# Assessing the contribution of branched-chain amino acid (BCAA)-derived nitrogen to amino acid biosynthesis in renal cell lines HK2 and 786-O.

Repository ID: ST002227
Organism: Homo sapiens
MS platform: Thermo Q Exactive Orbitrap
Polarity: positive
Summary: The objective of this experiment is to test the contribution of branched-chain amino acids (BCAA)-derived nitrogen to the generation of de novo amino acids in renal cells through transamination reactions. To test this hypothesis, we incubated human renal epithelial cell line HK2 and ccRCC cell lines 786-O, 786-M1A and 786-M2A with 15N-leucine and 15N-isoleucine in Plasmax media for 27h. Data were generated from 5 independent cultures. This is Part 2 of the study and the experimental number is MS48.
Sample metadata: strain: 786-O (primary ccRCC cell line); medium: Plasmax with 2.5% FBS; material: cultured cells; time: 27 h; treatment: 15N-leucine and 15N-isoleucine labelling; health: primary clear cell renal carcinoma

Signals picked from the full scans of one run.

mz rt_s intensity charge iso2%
118.120 265 5.5e5 - -
118.079 265 4.8e5 - -
99.055 265 2.8e5 - -
309.202 265 1.7e5 - -
328.331 265 1.5e5 - -
118.079 266 6.4e5 1 -
118.096 266 4.2e5 - -
118.070 266 4.1e5 - -
103.955 266 2.8e5 - -
461.095 266 2.1e5 - -
204.094 266 1.9e5 - -
288.191 266 1.2e5 - -
172.169 266 1.2e5 - -
191.127 266 1.1e5 - -
225.134 266 1.1e5 - -
235.164 267 4.5e5 - -
140.068 267 3.2e5 - -
81.044 267 2.8e5 - -
176.139 267 2.4e5 - -
170.096 267 1.5e5 - -
80.049 267 1.3e5 - -
144.927 267 1.2e5 - -
181.122 267 1.1e5 - -
257.147 269 2.4e5 - -
88.075 270 7.1e5 - -
496.419 270 2.1e5 - -
460.099 270 1.9e5 - -
89.059 270 1.6e5 - -
128.070 270 1.2e5 - -
118.100 271 7.8e5 - -
173.128 271 4.9e5 - -
118.093 271 4.5e5 - -
133.093 271 2.1e5 - -
459.098 271 2.0e5 - -
458.101 271 1.6e5 - -
138.066 271 1.5e5 - -
216.058 271 1.5e5 - -
133.083 271 1.4e5 - -
139.015 271 9.2e4 - -
370.232 273 2.0e5 - -
